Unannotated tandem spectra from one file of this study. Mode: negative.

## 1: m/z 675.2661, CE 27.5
peak,质荷比,相对强度
1,97.028,6
2,109.028,25
3,123.044,18
4,125.024,15
5,137.023,10
6,139.039,4
7,149.024,4
8,150.031,4
9,151.039,9
10,161.060,5
11,165.019,5
12,179.034,5
13,187.039,4
14,203.071,13
15,205.050,8
16,245.082,18
17,289.072,100
18,290.075,8

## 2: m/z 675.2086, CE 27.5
peak,质荷比,相对强度
1,57.033,13
2,109.028,15
3,123.044,13
4,125.023,100
5,137.023,19
6,151.039,12
7,161.023,24
8,179.071,20
9,203.071,10
10,223.097,30
11,245.081,11
12,289.072,69
13,385.130,25
14,407.076,11
15,451.103,12
16,505.150,19
17,523.161,22
18,675.206,10

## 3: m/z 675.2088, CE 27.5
peak,质荷比,相对强度
1,96.959,21
2,109.028,21
3,123.044,17
4,125.023,100
5,137.024,24
6,151.039,22
7,161.023,21
8,179.071,18
9,223.097,34
10,245.082,13
11,289.072,67
12,371.114,13
13,385.129,30
14,407.076,25
15,451.104,14
16,505.150,43
17,523.160,73
18,675.208,20

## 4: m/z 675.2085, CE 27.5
peak,质荷比,相对强度
1,57.033,11
2,109.028,18
3,123.044,10
4,125.023,100
5,137.024,15
6,151.039,9
7,161.023,21
8,179.070,16
9,203.070,9
10,223.097,26
11,245.082,13
12,289.072,53
13,385.129,15
14,407.077,9
15,451.104,10
16,505.150,17
17,523.161,19
18,675.209,8

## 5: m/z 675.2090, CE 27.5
peak,质荷比,相对强度
1,57.033,13
2,59.012,9
3,109.028,15
4,123.044,12
5,125.023,100
6,136.052,9
7,137.023,20
8,151.039,10
9,161.024,27
10,223.097,9
11,245.082,9
12,289.072,43
13,385.129,7
14,387.145,21
15,407.076,9
16,505.151,29
17,523.160,10
18,675.210,9

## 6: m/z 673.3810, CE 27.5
peak,质荷比,相对强度
1,59.013,9
2,71.013,4
3,109.029,4
4,125.023,7
5,135.044,4
6,136.052,43
7,137.024,5
8,149.060,7
9,150.068,7
10,164.083,5
11,165.091,37
12,209.118,12
13,289.072,8
14,345.228,8
15,465.322,12
16,511.325,27
17,512.329,4
18,673.380,100

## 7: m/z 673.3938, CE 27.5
peak,质荷比,相对强度
1,59.012,13
2,94.029,14
3,108.020,15
4,200.047,55
5,201.051,29
6,201.113,19
7,209.118,22
8,213.113,13
9,223.095,30
10,235.096,13
11,278.113,17
12,307.192,11
13,325.202,40
14,329.173,30
15,336.124,67
16,337.127,100
17,347.182,16
18,631.222,15

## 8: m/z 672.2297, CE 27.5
peak,质荷比,相对强度
1,59.013,8
2,71.013,5
3,73.028,3
4,89.023,2
5,94.029,2
6,99.008,6
7,101.023,4
8,108.020,8
9,113.023,6
10,183.044,5
11,200.047,65
12,201.051,4
13,209.118,11
14,336.124,100
15,337.131,9
16,630.219,11
17,631.223,2
18,672.230,6

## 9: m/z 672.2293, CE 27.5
peak,质荷比,相对强度
1,59.012,4
2,71.013,4
3,99.008,3
4,101.023,2
5,108.021,55
6,109.016,2
7,113.023,3
8,150.055,3
9,157.065,2
10,185.060,100
11,186.063,5
12,209.118,4
13,336.124,16
14,630.219,5
15,672.230,3

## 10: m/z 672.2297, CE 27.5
peak,质荷比,相对强度
1,59.013,7
2,71.013,5
3,73.028,4
4,94.029,10
5,99.008,6
6,101.023,3
7,108.021,11
8,113.023,6
9,183.044,4
10,200.047,53
11,201.051,3
12,241.087,6
13,336.124,100
14,337.127,11
15,630.219,9
16,672.231,5

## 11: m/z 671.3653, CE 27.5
peak,质荷比,相对强度
1,59.013,4
2,71.013,2
3,135.044,2
4,136.052,38
5,137.096,2
6,149.060,6
7,150.068,5
8,163.076,2
9,164.084,3
10,165.091,31
11,307.192,4
12,343.212,8
13,463.307,11
14,491.302,3
15,508.301,3
16,509.310,30
17,510.313,4
18,671.365,100

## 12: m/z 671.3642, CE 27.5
peak,质荷比,相对强度
1,59.012,20
2,71.013,16
3,89.023,10
4,101.023,12
5,113.023,7
6,125.096,8
7,171.102,100
8,207.102,8
9,209.118,21
10,225.112,7
11,231.139,7
12,247.170,7
13,253.093,41
14,263.165,25
15,417.265,42
16,435.275,53
17,653.352,11
18,671.357,9

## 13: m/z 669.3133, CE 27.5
peak,质荷比,相对强度
1,57.033,24
2,59.013,100
3,71.013,17
4,101.023,12
5,125.023,10
6,150.068,16
7,151.039,21
8,163.076,96
9,303.197,23
10,363.218,16
11,507.259,19
12,507.331,10
13,525.270,69
14,526.275,13
15,567.281,56
16,568.284,9
17,607.315,11
18,669.309,38

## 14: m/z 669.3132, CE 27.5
peak,质荷比,相对强度
1,59.013,16
2,71.013,12
3,89.023,8
4,97.065,15
5,101.023,9
6,123.080,7
7,125.096,100
8,187.097,84
9,209.118,13
10,233.118,5
11,235.134,6
12,253.093,7
13,263.128,20
14,337.126,7
15,405.177,8
16,423.187,39
17,631.223,7
18,669.310,34

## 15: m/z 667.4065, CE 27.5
peak,质荷比,相对强度
1,59.013,3
2,71.013,2
3,171.102,91
4,172.105,4
5,235.082,2
6,253.092,7
7,277.217,100
8,278.220,9

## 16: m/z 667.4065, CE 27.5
peak,质荷比,相对强度
1,59.013,3
2,171.102,100
3,172.105,4
4,253.093,5
5,277.217,52
6,278.221,4

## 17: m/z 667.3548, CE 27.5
peak,质荷比,相对强度
1,57.033,4
2,59.013,29
3,71.013,27
4,72.992,4
5,73.028,14
6,75.008,10
7,83.012,4
8,85.028,12
9,89.023,8
10,95.013,4
11,99.008,8
12,101.023,22
13,113.023,12
14,123.080,4
15,161.044,5
16,277.219,7
17,607.336,6
18,667.355,100

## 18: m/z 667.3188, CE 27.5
peak,质荷比,相对强度
1,59.013,52
2,63.961,7
3,71.013,44
4,72.992,10
5,73.028,6
6,85.028,15
7,89.023,37
8,96.959,13
9,99.008,5
10,101.023,24
11,113.023,23
12,119.034,17
13,135.983,11
14,161.045,7
15,179.055,9
16,389.161,20
17,505.266,10
18,667.320,100

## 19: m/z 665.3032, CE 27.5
peak,质荷比,相对强度
1,59.013,100
2,71.013,66
3,73.028,15
4,85.028,28
5,89.023,49
6,96.959,18
7,101.023,36
8,113.023,45
9,119.034,20
10,135.045,14
11,151.039,25
12,166.027,15
13,285.041,61
14,387.146,26
15,417.251,14
16,561.292,56
17,579.303,50
18,621.147,20

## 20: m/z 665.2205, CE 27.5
peak,质荷比,相对强度
1,59.013,23
2,71.013,11
3,85.028,7
4,89.023,6
5,96.959,6
6,101.023,5
7,113.023,8
8,169.065,8
9,183.068,97
10,191.055,7
11,199.087,100
12,200.090,6
13,224.058,35
14,225.066,38
15,403.151,6
16,475.173,17
17,517.184,6
18,561.174,21

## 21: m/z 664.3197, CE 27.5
peak,质荷比,相对强度
1,61.987,100

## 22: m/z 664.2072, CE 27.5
peak,质荷比,相对强度
1,59.013,9
2,100.039,14
3,119.049,26
4,139.993,8
5,144.029,7
6,178.017,15
7,203.070,8
8,205.086,21
9,209.063,36
10,217.087,12
11,223.043,12
12,237.059,98
13,249.059,11
14,357.116,82
15,502.153,12
16,519.169,100
17,520.173,14
18,664.208,26

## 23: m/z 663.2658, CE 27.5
peak,质荷比,相对强度
1,59.013,15
2,71.013,12
3,73.028,5
4,85.028,14
5,96.959,8
6,99.008,6
7,101.023,7
8,113.023,8
9,116.928,6
10,117.927,5
11,119.049,59
12,151.112,13
13,191.019,7
14,191.055,24
15,283.170,100
16,284.174,9
17,577.266,18
18,619.275,23

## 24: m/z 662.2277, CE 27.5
peak,质荷比,相对强度
1,119.049,14
2,139.993,13
3,192.996,11
4,204.996,20
5,207.048,22
6,221.064,10
7,236.051,34
8,237.058,19
9,248.051,38
10,249.059,80
11,251.075,11
12,355.101,15
13,356.109,58
14,371.132,100
15,372.135,11
16,560.171,21
17,575.196,64
18,576.198,10

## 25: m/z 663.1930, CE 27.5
peak,质荷比,相对强度
1,137.024,17
2,151.039,31
3,152.047,17
4,195.030,7
5,196.037,56
6,211.061,31
7,373.114,100

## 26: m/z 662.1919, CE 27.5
peak,质荷比,相对强度
1,100.003,18
2,100.039,23
3,119.049,30
4,129.996,28
5,144.029,17
6,173.986,33
7,191.056,20
8,205.086,28
9,207.048,15
10,209.064,46
11,237.059,100
12,248.051,17
13,249.059,20
14,325.144,17
15,355.101,38
16,357.116,51
17,519.169,72
18,662.191,31

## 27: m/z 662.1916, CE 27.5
peak,质荷比,相对强度
1,72.974,15
2,100.003,20
3,100.039,26
4,119.049,43
5,129.996,33
6,144.029,19
7,173.986,35
8,191.055,36
9,205.086,60
10,206.090,15
11,209.064,47
12,237.059,100
13,248.051,21
14,249.058,18
15,325.144,21
16,355.101,35
17,357.116,58
18,519.170,80

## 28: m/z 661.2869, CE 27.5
peak,质荷比,相对强度
1,59.013,2
2,85.028,5
3,93.033,2
4,133.029,3
5,135.044,8
6,161.024,7
7,179.034,5
8,191.055,100
9,192.059,3
10,353.088,9

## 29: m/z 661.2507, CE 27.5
peak,质荷比,相对强度
1,59.013,53
2,71.013,38
3,73.028,27
4,89.023,44
5,93.033,18
6,99.008,100
7,101.023,12
8,113.023,13
9,119.049,91
10,131.034,16
11,149.045,55
12,187.076,27
13,191.055,51
14,201.092,29
15,203.056,23
16,233.066,11
17,307.134,43
18,661.249,23

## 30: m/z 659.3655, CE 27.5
peak,质荷比,相对强度
1,59.012,6
2,71.012,3
3,96.959,5
4,122.036,31
5,125.023,4
6,135.044,8
7,136.052,8
8,137.024,3
9,149.060,3
10,150.068,5
11,151.076,47
12,165.091,3
13,345.228,11
14,451.307,16
15,479.300,4
16,497.309,32
17,498.313,5
18,659.365,100

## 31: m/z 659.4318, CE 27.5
peak,质荷比,相对强度
1,59.013,100

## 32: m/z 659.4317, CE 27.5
peak,质荷比,相对强度
1,59.013,100

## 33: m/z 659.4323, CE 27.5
peak,质荷比,相对强度
1,59.013,100

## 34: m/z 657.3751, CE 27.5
peak,质荷比,相对强度
1,69.902,8
2,71.013,11
3,119.049,6
4,209.058,15
5,209.118,11
6,211.133,17
7,238.061,44
8,239.069,42
9,309.207,29
10,310.073,6
11,347.163,81
12,348.167,8
13,461.183,8
14,479.197,10
15,547.260,7
16,548.267,100
17,549.269,12
18,657.370,29

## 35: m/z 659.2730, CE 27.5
peak,质荷比,相对强度
1,71.013,9
2,78.958,11
3,78.984,5
4,79.956,8
5,80.964,66
6,94.980,15
7,122.975,6
8,134.975,7
9,148.991,6
10,152.984,6
11,152.996,6
12,164.985,12
13,171.005,4
14,225.007,18
15,277.217,4
16,299.044,8
17,577.269,100
18,578.272,15

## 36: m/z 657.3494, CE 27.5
peak,质荷比,相对强度
1,59.012,4
2,122.036,21
3,135.044,5
4,136.052,8
5,149.060,3
6,150.067,6
7,151.076,33
8,165.091,6
9,293.176,3
10,329.197,2
11,343.213,6
12,351.217,4
13,449.290,9
14,477.286,3
15,495.294,33
16,496.299,6
17,513.270,4
18,657.349,100

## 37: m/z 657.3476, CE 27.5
peak,质荷比,相对强度
1,59.013,100
2,78.958,4
3,88.001,3
4,141.016,68
5,185.238,2
6,209.118,3
7,211.135,7
8,275.063,7
9,279.234,4
10,537.291,3

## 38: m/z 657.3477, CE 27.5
peak,质荷比,相对强度
1,57.950,2
2,59.013,100
3,61.987,3
4,78.958,2
5,141.016,72
6,142.020,2
7,209.119,5
8,211.134,6
9,275.062,9
10,279.234,5
11,290.855,2
12,317.074,2
13,393.212,5
14,404.098,2
15,537.293,9
16,553.428,2
17,597.310,3

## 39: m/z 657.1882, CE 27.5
peak,质荷比,相对强度
1,71.013,2
2,85.028,2
3,108.021,66
4,109.029,21
5,152.011,60
6,153.019,25
7,165.018,2
8,315.072,100
9,316.076,7

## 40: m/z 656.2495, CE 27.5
peak,质荷比,相对强度
1,57.974,71
2,59.013,100
3,71.013,33
4,73.028,19
5,85.028,14
6,89.023,12
7,99.008,23
8,101.023,19
9,113.023,18
10,170.039,27
11,247.078,52
12,317.172,17
13,359.182,21
14,449.214,13
15,466.138,21
16,491.224,35
17,614.239,27
18,656.249,21

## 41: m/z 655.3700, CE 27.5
peak,质荷比,相对强度
1,59.013,7
2,71.013,4
3,136.052,37
4,149.060,8
5,150.068,6
6,164.083,3
7,165.091,34
8,171.102,5
9,209.118,14
10,227.128,4
11,327.218,17
12,447.310,6
13,475.306,6
14,492.310,4
15,493.318,35
16,494.321,4
17,637.321,4
18,655.370,100

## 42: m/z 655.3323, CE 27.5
peak,质荷比,相对强度
1,59.013,100
2,71.013,5
3,97.029,8
4,101.009,5
5,141.016,55
6,141.053,5
7,207.102,9
8,211.133,17
9,225.114,5
10,275.062,19
11,277.216,8
12,288.120,5
13,380.421,5
14,419.281,7
15,469.297,4
16,535.274,15

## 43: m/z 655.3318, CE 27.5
peak,质荷比,相对强度
1,59.013,100
2,61.987,4
3,70.880,4
4,141.016,66
5,207.103,7
6,209.118,5
7,211.134,11
8,225.113,4
9,253.094,2
10,275.062,3
11,277.217,2
12,637.327,3
13,655.334,2

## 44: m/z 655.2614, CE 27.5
peak,质荷比,相对强度
1,59.013,34
2,71.013,38
3,73.028,12
4,89.023,26
5,99.008,19
6,101.023,20
7,109.028,28
8,149.045,12
9,165.055,18
10,177.019,15
11,189.019,28
12,191.055,11
13,217.014,21
14,341.067,48
15,361.166,39
16,451.104,42
17,523.218,22
18,655.261,100

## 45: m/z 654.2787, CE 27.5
peak,质荷比,相对强度
1,58.028,43
2,59.012,6
3,71.013,3
4,96.959,2
5,125.023,3
6,135.044,2
7,147.045,3
8,164.071,32
9,191.056,3
10,206.082,100
11,207.085,5

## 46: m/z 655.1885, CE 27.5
peak,质荷比,相对强度
1,59.012,10
2,71.012,14
3,93.033,19
4,101.023,11
5,116.927,20
6,123.044,21
7,137.023,79
8,151.039,65
9,152.047,26
10,178.026,14
11,193.050,18
12,196.037,55
13,211.060,11
14,281.066,46
15,475.124,37
16,493.135,100
17,494.138,10
18,655.188,45

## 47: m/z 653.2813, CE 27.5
peak,质荷比,相对强度
1,59.013,3
2,121.028,9
3,147.044,4
4,149.023,60
5,150.027,2
6,164.047,56
7,165.050,2
8,179.070,6
9,223.061,100
10,224.064,5
11,653.278,5

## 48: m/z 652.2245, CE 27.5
peak,质荷比,相对强度
1,58.028,42
2,59.013,4
3,70.916,3
4,147.044,5
5,164.071,32
6,206.082,100
7,207.085,5

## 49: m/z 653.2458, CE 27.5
peak,质荷比,相对强度
1,59.013,11
2,71.013,12
3,96.959,7
4,99.008,13
5,101.023,7
6,150.031,7
7,159.045,9
8,160.052,27
9,161.059,7
10,163.039,6
11,164.047,8
12,175.076,22
13,177.055,8
14,191.034,12
15,329.139,100
16,330.143,8
17,359.150,16
18,653.246,40

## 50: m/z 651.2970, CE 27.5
peak,质荷比,相对强度
1,91.054,14
2,109.028,24
3,119.049,10
4,121.029,27
5,134.036,6
6,135.044,100
7,147.044,25
8,161.060,21
9,173.060,8
10,177.092,18
11,189.091,47
12,203.107,46
13,215.107,6
14,325.144,42
15,351.161,12
16,461.197,25
17,541.258,8
18,651.295,21

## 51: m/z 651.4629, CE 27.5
peak,质荷比,相对强度
1,59.013,6
2,78.084,3
3,152.871,2
4,299.202,100
5,300.206,11

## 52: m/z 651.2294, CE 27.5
peak,质荷比,相对强度
1,59.013,11
2,71.013,14
3,73.028,7
4,85.028,5
5,89.023,6
6,96.959,5
7,99.008,17
8,101.023,9
9,113.023,6
10,121.028,7
11,136.016,69
12,151.039,100
13,327.124,6
14,339.124,5
15,342.111,6
16,357.134,70
17,358.138,6
18,651.230,39

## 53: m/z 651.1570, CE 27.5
peak,质荷比,相对强度
1,59.013,66
2,71.012,37
3,73.028,20
4,89.023,25
5,96.959,32
6,99.008,25
7,101.023,22
8,107.013,20
9,119.049,71
10,125.023,30
11,145.028,21
12,151.003,100
13,161.060,19
14,267.103,21
15,271.061,52
16,447.166,34
17,487.110,24
18,607.166,69

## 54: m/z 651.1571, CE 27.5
peak,质荷比,相对强度
1,59.013,63
2,71.012,37
3,89.023,26
4,96.959,33
5,99.007,22
6,101.023,20
7,107.013,23
8,113.023,19
9,119.049,70
10,125.023,29
11,145.028,22
12,151.003,100
13,161.060,24
14,267.104,24
15,271.061,50
16,447.165,35
17,487.106,23
18,607.166,78

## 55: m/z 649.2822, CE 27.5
peak,质荷比,相对强度
1,93.033,18
2,105.070,4
3,119.049,100
4,120.053,5
5,135.044,48
6,149.060,33
7,161.060,3
8,187.076,7
9,201.091,18
10,205.086,32
11,219.102,9
12,307.134,7
13,323.128,3
14,325.145,59
15,326.148,5
16,529.221,4
17,649.281,36

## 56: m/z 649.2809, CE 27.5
peak,质荷比,相对强度
1,93.033,19
2,119.049,100
3,121.029,7
4,125.023,4
5,135.044,58
6,149.060,28
7,187.076,6
8,189.092,6
9,201.092,16
10,203.107,7
11,205.087,24
12,219.102,8
13,307.134,7
14,323.128,4
15,325.145,49
16,326.147,5
17,513.230,4
18,649.281,38

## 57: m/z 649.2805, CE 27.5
peak,质荷比,相对强度
1,93.033,18
2,119.049,100
3,121.029,11
4,125.024,5
5,135.044,62
6,149.060,27
7,187.076,6
8,189.092,8
9,201.092,14
10,203.107,14
11,205.087,24
12,219.102,7
13,307.134,5
14,323.129,5
15,325.144,59
16,326.147,5
17,513.228,14
18,649.281,37

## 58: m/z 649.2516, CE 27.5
peak,质荷比,相对强度
1,59.013,15
2,96.959,24
3,232.134,9
4,251.119,19
5,252.126,8
6,257.129,12
7,276.123,10
8,301.119,8
9,374.150,9
10,388.168,9
11,403.191,9
12,543.262,10
13,562.256,11
14,569.236,8
15,587.251,100
16,588.253,14
17,605.262,52
18,606.262,8

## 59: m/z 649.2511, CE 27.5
peak,质荷比,相对强度
1,59.013,42
2,106.065,26
3,109.028,36
4,121.028,71
5,122.060,23
6,135.044,100
7,152.071,38
8,196.061,31
9,217.087,78
10,219.102,24
11,255.114,26
12,257.129,26
13,401.255,23
14,513.198,23
15,569.240,50
16,587.251,66
17,631.236,22
18,649.249,78

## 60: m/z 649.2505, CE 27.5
peak,质荷比,相对强度
1,59.013,48
2,71.013,32
3,78.985,32
4,89.023,30
5,96.959,48
6,119.049,92
7,191.055,34
8,203.071,65
9,215.070,26
10,221.081,21
11,233.082,96
12,235.097,31
13,307.134,31
14,339.124,100
15,354.147,60
16,497.166,100
17,529.193,29
18,649.252,44

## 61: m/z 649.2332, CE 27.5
peak,质荷比,相对强度
1,59.013,100
2,71.013,16
3,89.023,10
4,96.959,89
5,101.023,9
6,119.049,36
7,134.037,16
8,187.112,10
9,189.092,16
10,193.050,20
11,205.087,33
12,223.134,50
13,249.113,13
14,267.124,25
15,325.144,41
16,487.196,10
17,605.246,58
18,606.252,9

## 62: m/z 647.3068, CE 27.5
peak,质荷比,相对强度
1,67.018,8
2,85.028,11
3,87.008,10
4,93.033,50
5,111.044,7
6,133.028,8
7,134.036,12
8,135.044,70
9,151.039,9
10,161.024,8
11,173.044,29
12,179.034,17
13,191.055,100
14,308.090,11
15,352.078,8
16,411.255,11
17,455.244,18
18,647.308,34

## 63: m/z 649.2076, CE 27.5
peak,质荷比,相对强度
1,119.049,7
2,191.019,3
3,225.055,3
4,241.050,3
5,256.037,4
6,269.046,34
7,270.049,4
8,281.046,30
9,281.079,3
10,295.096,3
11,309.077,5
12,323.092,100
13,324.100,47
14,325.106,9
15,443.115,4
16,579.127,4
17,580.137,9
18,649.209,10

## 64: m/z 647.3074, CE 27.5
peak,质荷比,相对强度
1,85.028,6
2,93.033,2
3,133.029,4
4,135.044,10
5,161.024,18
6,179.034,5
7,191.056,100
8,192.059,3
9,311.223,7
10,353.088,14
11,485.277,2
12,647.307,5

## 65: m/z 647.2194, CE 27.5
peak,质荷比,相对强度
1,59.013,67
2,71.013,46
3,73.028,27
4,89.023,54
5,96.959,16
6,99.008,100
7,101.023,12
8,113.023,14
9,131.034,15
10,149.045,64
11,187.112,23
12,191.056,49
13,203.056,24
14,233.066,14
15,249.113,27
16,267.124,14
17,306.077,23
18,603.230,38

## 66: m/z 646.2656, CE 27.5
peak,质荷比,相对强度
1,58.028,4
2,59.013,4
3,71.013,3
4,74.023,10
5,86.024,3
6,96.959,4
7,99.055,9
8,128.034,26
9,143.045,36
10,160.006,11
11,177.033,3
12,179.046,7
13,210.088,7
14,254.078,9
15,272.089,17
16,288.066,7
17,306.076,100
18,307.080,6

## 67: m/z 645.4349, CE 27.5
peak,质荷比,相对强度
1,93.034,5
2,135.044,18
3,139.112,4
4,171.102,5
5,191.056,32
6,193.084,4
7,197.118,7
8,199.133,5
9,211.133,11
10,215.104,4
11,233.116,49
12,293.212,12
13,311.223,100
14,312.226,9
15,333.204,6
16,409.239,4
17,453.228,6
18,645.431,12

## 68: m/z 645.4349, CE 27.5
peak,质荷比,相对强度
1,93.034,5
2,135.044,18
3,139.112,4
4,171.102,5
5,191.056,32
6,193.084,4
7,197.118,7
8,199.133,5
9,211.133,11
10,215.104,4
11,233.116,49
12,293.212,12
13,311.223,100
14,312.226,9
15,333.204,6
16,409.239,4
17,453.228,6
18,645.431,12

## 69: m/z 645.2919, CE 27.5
peak,质荷比,相对强度
1,85.028,7
2,93.033,26
3,135.044,47
4,139.112,8
5,161.023,7
6,171.102,15
7,173.045,22
8,179.034,8
9,191.055,100
10,193.084,21
11,222.087,11
12,311.223,20
13,331.190,9
14,332.193,13
15,333.197,7
16,409.239,13
17,453.228,16
18,645.291,18

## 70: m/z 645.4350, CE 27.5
peak,质荷比,相对强度
1,71.013,10
2,125.992,3
3,165.016,6
4,221.079,4
5,222.087,100
6,223.091,5
7,236.102,3
8,254.077,9
9,311.223,13
10,333.205,91
11,334.208,8
12,534.305,4

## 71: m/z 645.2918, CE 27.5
peak,质荷比,相对强度
1,85.028,6
2,93.033,4
3,133.029,5
4,135.044,14
5,161.024,20
6,173.045,2
7,179.034,6
8,191.055,100
9,192.059,4
10,309.207,7
11,353.088,16
12,483.259,2
13,645.293,5

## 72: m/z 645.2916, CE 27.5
peak,质荷比,相对强度
1,85.028,6
2,93.033,2
3,133.029,4
4,135.044,10
5,161.024,16
6,179.034,6
7,191.055,100
8,192.059,3
9,309.207,6
10,353.088,14
11,483.259,2
12,645.292,4

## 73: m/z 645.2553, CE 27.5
peak,质荷比,相对强度
1,59.012,4
2,71.012,3
3,93.033,8
4,99.008,6
5,107.049,5
6,119.049,51
7,149.045,4
8,177.091,9
9,189.091,100
10,190.095,5
11,191.055,3
12,203.107,25
13,309.150,13
14,483.187,4
15,513.199,4
16,525.198,36
17,526.201,4
18,645.254,8

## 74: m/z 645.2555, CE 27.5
peak,质荷比,相对强度
1,59.013,7
2,71.013,5
3,73.028,2
4,93.033,2
5,99.008,5
6,107.049,5
7,113.023,6
8,119.049,92
9,120.053,3
10,166.026,2
11,189.092,100
12,190.095,6
13,203.107,10
14,309.150,57
15,310.153,5
16,603.245,13
17,604.249,2
18,645.255,19

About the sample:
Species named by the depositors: Artocarpus heterophyllus
Acquired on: Q Exactive
Study: Reference metabolome of Artocarpus heterophyllus, several tissues, redundant spectra removed
